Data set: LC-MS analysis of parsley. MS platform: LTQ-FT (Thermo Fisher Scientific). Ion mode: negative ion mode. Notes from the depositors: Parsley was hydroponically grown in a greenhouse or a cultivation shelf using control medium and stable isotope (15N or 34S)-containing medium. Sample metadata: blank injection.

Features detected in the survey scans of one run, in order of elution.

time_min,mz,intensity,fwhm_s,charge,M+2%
104.91,591.573,2.3e3,28,-,-
104.91,1083.824,2.2e3,53,-,-
104.91,523.438,2.2e3,28,-,-
104.91,447.224,1.7e3,16,-,-
104.91,711.506,1.7e3,18,-,-
104.95,551.469,2.2e3,18,-,-
104.95,553.412,1.9e3,15,-,-
105.00,650.006,2.8e3,10,-,-
105.00,442.016,2.5e3,14,-,-
105.00,516.730,1.9e3,31,-,-
105.00,190.528,1.6e3,19,-,-
105.04,960.971,2.5e3,24,-,-
105.14,745.548,1.2e3,20,-,-
105.14,497.167,8.7e2,20,-,-
105.18,843.501,3.3e3,13,1,-
105.18,838.953,2.7e3,11,-,-
105.18,771.570,2.4e3,11,-,-
105.18,407.781,2.2e3,14,-,-
105.18,553.103,2.2e3,8,-,-
105.18,1265.981,2.1e3,20,-,-
105.18,483.788,2.0e3,17,-,-
105.18,526.221,2.0e3,20,-,-
105.18,918.584,2.0e3,13,1,-
105.18,609.646,2.0e3,17,-,-
105.18,739.581,1.9e3,14,-,-
105.18,1124.405,1.9e3,13,-,-
105.18,552.724,1.8e3,16,-,-
105.18,811.512,1.8e3,10,-,-
105.18,1212.441,1.8e3,13,-,-
105.18,336.854,1.5e3,10,-,-
105.18,623.647,1.3e3,10,-,-
105.18,738.573,1.2e3,14,-,-
105.18,841.505,1.2e3,13,-,-
105.18,188.933,1.1e3,20,-,-
105.18,883.514,1.1e3,13,-,-
105.18,352.854,1.0e3,23,-,-
105.18,261.851,9.1e2,20,-,-
105.18,336.850,8.1e2,16,-,-
105.18,336.851,8.0e2,13,-,-
105.22,1103.372,3.2e3,10,-,-
105.22,697.571,3.2e3,20,-,-
105.22,632.715,3.1e3,13,-,-
105.22,957.441,2.9e3,13,1,61
105.22,364.799,2.6e3,20,-,-
105.22,832.545,2.4e3,17,-,-
105.22,262.859,2.2e3,20,-,-
105.22,1066.509,2.2e3,16,-,-
105.22,1105.374,2.1e3,11,-,-
105.22,308.809,2.0e3,16,-,-
105.22,976.479,1.7e3,20,-,-
105.22,292.869,1.6e3,11,-,-
105.22,624.729,1.5e3,13,-,-
105.22,955.445,1.4e3,13,-,-
105.22,1249.306,1.4e3,10,-,-
105.22,340.855,1.4e3,17,-,-
105.22,695.576,1.4e3,13,-,-
105.22,535.646,1.4e3,11,-,-
105.22,588.680,1.2e3,11,-,-
105.22,887.511,1.2e3,13,-,-
105.22,551.641,1.1e3,14,-,-
105.22,1175.305,1.1e3,11,-,-
105.22,541.711,1.1e3,19,-,-
105.22,218.868,1.0e3,19,-,-
105.22,699.572,8.2e2,16,-,-
105.22,335.796,7.5e2,14,-,-
105.27,307.856,1.5e3,17,-,-
105.27,442.028,1.4e3,13,-,-
105.27,607.576,1.3e3,14,-,-
105.27,218.869,1.1e3,16,-,-
105.27,353.849,1.1e3,16,-,-
105.27,190.927,1.0e3,20,-,-
105.27,611.610,1.0e3,26,-,-
105.27,665.582,7.7e2,11,-,-
105.27,206.851,7.1e2,17,-,-
105.32,526.194,1.2e3,14,-,-
105.32,235.926,9.0e2,14,-,-
105.32,292.888,8.3e2,14,-,-
105.32,630.625,7.9e2,17,-,-
105.32,442.003,7.4e2,17,-,-
105.36,690.632,1.8e3,14,-,-
105.36,736.672,1.7e3,14,-,-
105.36,526.186,1.0e3,17,-,-
105.36,453.787,1.0e3,14,-,-
105.36,1205.960,8.8e2,11,-,-
105.41,613.906,1.9e3,28,-,-
105.41,317.864,1.6e3,11,-,-
105.83,650.051,1.0e3,13,-,-
105.83,480.477,7.7e2,16,-,-
105.83,613.939,7.4e2,19,-,-
105.95,581.615,1.2e3,33,-,-
105.95,650.038,1.1e3,16,-,-
105.95,736.705,8.7e2,10,-,-
106.16,526.225,1.2e3,31,-,-
106.16,480.465,8.6e2,33,-,-
106.16,613.928,8.5e2,21,-,-
106.21,1105.026,7.6e2,29,-,-
106.25,581.604,1.3e3,21,-,-
106.25,480.457,9.7e2,26,-,-
106.25,690.650,8.2e2,23,-,-
106.30,526.218,1.3e3,24,-,-
106.30,690.661,7.6e2,52,-,-
106.33,613.919,8.6e2,36,-,-
106.33,552.527,7.6e2,30,-,-
106.38,736.696,8.4e2,15,-,-
106.46,526.232,1.2e3,18,-,-
106.51,581.622,1.2e3,18,-,-
106.51,650.049,1.1e3,15,-,-
106.51,613.936,7.5e2,20,-,-
106.51,736.719,7.5e2,23,-,-
106.67,1381.244,8.5e2,25,-,-
106.75,581.580,1.0e3,10,-,-
106.75,526.192,8.7e2,10,-,-
